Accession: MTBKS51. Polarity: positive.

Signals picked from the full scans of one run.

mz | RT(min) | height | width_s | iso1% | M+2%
452.393 | 17.45 | 1.2e2 | 5 | - | -
466.414 | 17.45 | 1.2e2 | 3 | - | -
678.678 | 17.45 | 8.7e1 | 5 | - | -
446.338 | 17.45 | 8.6e1 | 4 | - | -
837.593 | 17.45 | 5.3e1 | 3 | - | -
426.383 | 17.45 | 5.2e1 | 3 | - | -
510.471 | 17.46 | 1.5e2 | 6 | - | -
555.460 | 17.46 | 1.4e2 | 4 | - | -
610.609 | 17.46 | 1.3e2 | 4 | - | -
688.535 | 17.46 | 1.2e2 | 4 | - | -
452.397 | 17.46 | 1.2e2 | 9 | - | -
821.598 | 17.46 | 9.0e1 | 4 | - | -
716.554 | 17.46 | 8.7e1 | 16 | - | -
436.372 | 17.46 | 7.7e1 | 6 | - | -
760.579 | 17.46 | 6.8e1 | 3 | - | -
787.627 | 17.46 | 6.5e1 | 6 | - | -
434.352 | 17.46 | 5.3e1 | 7 | - | -
368.308 | 17.46 | 3.9e1 | 8 | - | -
643.544 | 17.47 | 1.2e2 | 10 | - | -
366.320 | 17.47 | 1.1e2 | 4 | - | -
408.343 | 17.47 | 8.8e1 | 9 | - | -
430.325 | 17.47 | 5.2e1 | 13 | - | -
377.300 | 17.47 | 5.0e1 | 5 | - | -
336.290 | 17.47 | 4.4e1 | 10 | - | -
541.446 | 17.48 | 1.4e2 | 5 | - | -
626.547 | 17.48 | 1.4e2 | 6 | - | -
516.418 | 17.48 | 1.1e2 | 6 | - | -
540.537 | 17.48 | 9.6e1 | 3 | - | -
746.569 | 17.48 | 9.4e1 | 12 | - | -
788.611 | 17.48 | 6.4e1 | 11 | - | -
354.280 | 17.48 | 5.7e1 | 11 | - | -
830.649 | 17.48 | 5.6e1 | 4 | - | -
430.318 | 17.48 | 4.5e1 | 5 | - | -
777.563 | 17.49 | 1.3e2 | 3 | - | -
712.615 | 17.49 | 1.1e2 | 6 | - | -
727.614 | 17.49 | 8.3e1 | 13 | - | -
722.584 | 17.49 | 7.7e1 | 5 | - | -
754.633 | 17.49 | 6.7e1 | 5 | - | -
743.587 | 17.49 | 6.3e1 | 8 | - | -
651.641 | 17.49 | 5.9e1 | 4 | - | -
406.321 | 17.49 | 4.6e1 | 13 | - | -
670.568 | 17.50 | 1.6e2 | 14 | - | -
759.222 | 17.50 | 1.5e2 | 14 | - | -
391.289 | 17.50 | 1.0e2 | 18 | - | -
703.547 | 17.50 | 1.0e2 | 6 | - | -
448.370 | 17.50 | 7.3e1 | 19 | - | -
773.237 | 17.50 | 5.4e1 | 5 | - | -
769.647 | 17.50 | 5.4e1 | 5 | - | -
745.577 | 17.50 | 5.2e1 | 4 | - | -
733.552 | 17.50 | 1.3e2 | 10 | 50 | -
760.222 | 17.50 | 1.2e2 | 15 | 58 | -
471.370 | 17.50 | 1.0e2 | 5 | - | -
674.639 | 17.50 | 9.4e1 | 8 | - | -
488.395 | 17.50 | 8.7e1 | 7 | - | -
474.376 | 17.50 | 8.5e1 | 13 | - | -
786.633 | 17.50 | 6.5e1 | 9 | - | -
368.299 | 17.50 | 4.6e1 | 4 | - | -
377.305 | 17.50 | 4.1e1 | 6 | - | -
481.427 | 17.51 | 1.6e2 | 8 | - | -
599.500 | 17.51 | 1.5e2 | 11 | - | -
659.552 | 17.51 | 1.5e2 | 4 | - | -
581.486 | 17.51 | 1.3e2 | 5 | - | -
711.596 | 17.51 | 1.0e2 | 11 | - | -
638.635 | 17.51 | 1.0e2 | 5 | - | -
433.339 | 17.51 | 9.2e1 | 5 | - | -
399.297 | 17.51 | 6.6e1 | 5 | - | -
585.479 | 17.52 | 1.6e2 | 6 | - | -
662.643 | 17.52 | 1.3e2 | 8 | - | -
568.476 | 17.52 | 1.1e2 | 5 | - | -
403.293 | 17.52 | 6.3e1 | 5 | - | -
367.305 | 17.52 | 5.7e1 | 5 | - | -
789.614 | 17.52 | 5.6e1 | 5 | - | -
774.233 | 17.52 | 5.0e1 | 7 | - | -
195.119 | 17.52 | 3.8e1 | 4 | - | -
648.614 | 17.53 | 1.5e2 | 5 | - | -
689.530 | 17.53 | 1.4e2 | 14 | - | -
643.539 | 17.53 | 1.2e2 | 11 | - | -
544.451 | 17.53 | 1.1e2 | 10 | - | -
650.647 | 17.53 | 1.0e2 | 4 | - | -
669.564 | 17.53 | 1.0e2 | 8 | - | -
688.655 | 17.53 | 9.5e1 | 5 | - | -
690.514 | 17.53 | 5.6e1 | 4 | - | -
498.492 | 17.53 | 5.4e1 | 9 | - | -
413.372 | 17.53 | 5.4e1 | 6 | - | -
545.459 | 17.54 | 1.6e2 | 7 | - | -
536.497 | 17.54 | 1.6e2 | 8 | - | -
397.339 | 17.54 | 1.0e2 | 26 | - | -
754.619 | 17.54 | 7.6e1 | 5 | - | -
731.579 | 17.54 | 7.1e1 | 4 | - | -
762.226 | 17.54 | 4.7e1 | 3 | - | -
424.355 | 17.55 | 1.1e2 | 4 | - | -
669.555 | 17.55 | 1.1e2 | 7 | - | -
744.585 | 17.55 | 8.2e1 | 10 | - | -
790.604 | 17.55 | 7.1e1 | 13 | - | -
1041.884 | 17.55 | 3.7e1 | 4 | - | -
642.550 | 17.55 | 1.6e2 | 19 | - | -
537.496 | 17.55 | 1.6e2 | 16 | - | -
612.519 | 17.55 | 1.6e2 | 9 | - | -
646.607 | 17.55 | 1.4e2 | 4 | - | -
438.374 | 17.55 | 1.3e2 | 2 | - | -
676.647 | 17.55 | 1.3e2 | 7 | - | -
525.491 | 17.55 | 1.3e2 | 9 | - | -
629.516 | 17.55 | 1.1e2 | 6 | - | -
665.564 | 17.55 | 8.2e1 | 5 | - | -
760.587 | 17.55 | 6.5e1 | 11 | - | -
442.407 | 17.55 | 4.6e1 | 9 | - | -
613.507 | 17.56 | 1.3e2 | 5 | - | -
450.389 | 17.56 | 1.1e2 | 3 | - | -
544.463 | 17.56 | 1.1e2 | 4 | - | -
582.496 | 17.56 | 9.7e1 | 5 | - | -
713.599 | 17.56 | 8.4e1 | 11 | - | -
422.362 | 17.56 | 8.0e1 | 5 | - | -
380.320 | 17.56 | 7.6e1 | 7 | - | -
702.676 | 17.56 | 6.6e1 | 8 | - | -
784.662 | 17.56 | 5.5e1 | 4 | - | -
524.491 | 17.57 | 1.6e2 | 4 | - | -
560.491 | 17.57 | 1.5e2 | 4 | - | -
726.616 | 17.57 | 1.1e2 | 4 | - | -
466.406 | 17.57 | 1.1e2 | 18 | - | -
644.598 | 17.57 | 1.0e2 | 5 | - | -
462.386 | 17.57 | 9.8e1 | 6 | - | -
663.631 | 17.57 | 9.1e1 | 5 | - | -
622.611 | 17.58 | 1.6e2 | 4 | - | -
674.622 | 17.58 | 1.4e2 | 7 | - | -
660.616 | 17.58 | 1.2e2 | 3 | - | -
540.532 | 17.58 | 9.6e1 | 4 | - | -
740.631 | 17.58 | 7.9e1 | 4 | - | -
723.614 | 17.58 | 7.0e1 | 5 | - | -
747.585 | 17.58 | 6.7e1 | 4 | - | -
436.364 | 17.58 | 5.5e1 | 5 | - | -
764.537 | 17.58 | 5.5e1 | 5 | - | -
403.303 | 17.58 | 4.7e1 | 4 | - | -
490.419 | 17.59 | 1.0e2 | 3 | - | -
690.674 | 17.59 | 8.8e1 | 13 | - | -
683.569 | 17.59 | 8.2e1 | 6 | - | -
701.576 | 17.60 | 1.3e2 | 4 | - | -
558.462 | 17.60 | 1.3e2 | 8 | - | -
514.422 | 17.60 | 1.1e2 | 8 | - | -
832.632 | 17.60 | 3.9e1 | 5 | - | -
105.954 | 17.61 | 1.2e2 | 7 | - | -
663.461 | 17.61 | 8.5e1 | 4 | - | -
755.631 | 17.61 | 6.0e1 | 5 | - | -
145.987 | 17.61 | 5.6e1 | 7 | - | -
788.618 | 17.61 | 5.3e1 | 5 | - | -
921.738 | 17.61 | 4.5e1 | 8 | - | -
443.328 | 17.61 | 1.5e2 | 10 | - | -
489.333 | 17.61 | 1.2e2 | 11 | - | -
712.596 | 17.61 | 9.0e1 | 4 | - | -
229.139 | 17.61 | 5.5e1 | 7 | - | -
331.205 | 17.61 | 5.1e1 | 4 | - | -
430.315 | 17.61 | 4.4e1 | 5 | - | -
464.402 | 17.62 | 1.2e2 | 13 | - | -
415.301 | 17.62 | 1.1e2 | 10 | - | -
217.103 | 17.62 | 1.1e2 | 22 | - | -
707.527 | 17.63 | 9.9e1 | 8 | - | -
533.361 | 17.63 | 9.4e1 | 17 | - | -
697.586 | 17.63 | 9.2e1 | 5 | - | -
745.588 | 17.63 | 6.8e1 | 5 | - | -
626.544 | 17.64 | 1.5e2 | 7 | - | -
633.563 | 17.64 | 1.3e2 | 3 | - | -
660.626 | 17.64 | 1.1e2 | 7 | - | -
551.424 | 17.64 | 7.4e1 | 5 | - | -
679.459 | 17.64 | 4.7e1 | 6 | - | -
577.521 | 17.65 | 1.5e2 | 9 | - | -
705.544 | 17.65 | 1.2e2 | 5 | - | -
415.296 | 17.65 | 1.1e2 | 12 | - | -
681.558 | 17.65 | 9.1e1 | 7 | - | -
511.391 | 17.65 | 8.7e1 | 5 | - | -
700.208 | 17.65 | 7.3e1 | 6 | - | -
460.356 | 17.65 | 7.2e1 | 4 | - | -
472.371 | 17.65 | 6.3e1 | 5 | - | -
773.229 | 17.65 | 5.1e1 | 6 | - | -
532.458 | 17.66 | 1.6e2 | 9 | - | -
627.526 | 17.66 | 1.5e2 | 12 | - | -
495.451 | 17.66 | 1.5e2 | 6 | - | -
546.479 | 17.66 | 1.5e2 | 4 | - | -
492.428 | 17.66 | 1.3e2 | 30 | - | -
711.593 | 17.66 | 9.8e1 | 11 | - | -
651.656 | 17.66 | 5.6e1 | 5 | - | -
622.596 | 17.66 | 1.6e2 | 7 | - | -
567.463 | 17.66 | 1.3e2 | 3 | - | -
383.327 | 17.66 | 7.7e1 | 27 | - | -
774.230 | 17.66 | 6.4e1 | 8 | - | -
761.206 | 17.66 | 4.2e1 | 4 | - | -
777.228 | 17.67 | 1.6e2 | 4 | 72 | -
790.247 | 17.67 | 1.5e2 | 4 | 68 | 62
668.574 | 17.67 | 1.0e2 | 4 | - | -
488.396 | 17.67 | 1.0e2 | 6 | - | -
742.624 | 17.67 | 9.8e1 | 4 | - | -
638.534 | 17.67 | 8.7e1 | 4 | - | -
652.658 | 17.67 | 7.6e1 | 7 | - | -
718.544 | 17.67 | 6.1e1 | 4 | - | -
773.603 | 17.67 | 5.9e1 | 4 | - | -
763.540 | 17.67 | 5.8e1 | 3 | - | -
799.643 | 17.67 | 5.4e1 | 4 | - | -
403.294 | 17.67 | 5.0e1 | 4 | - | -
694.711 | 17.67 | 4.8e1 | 3 | - | -
510.471 | 17.68 | 1.6e2 | 2 | - | -
673.565 | 17.68 | 1.2e2 | 4 | - | -
636.632 | 17.68 | 1.2e2 | 3 | - | -
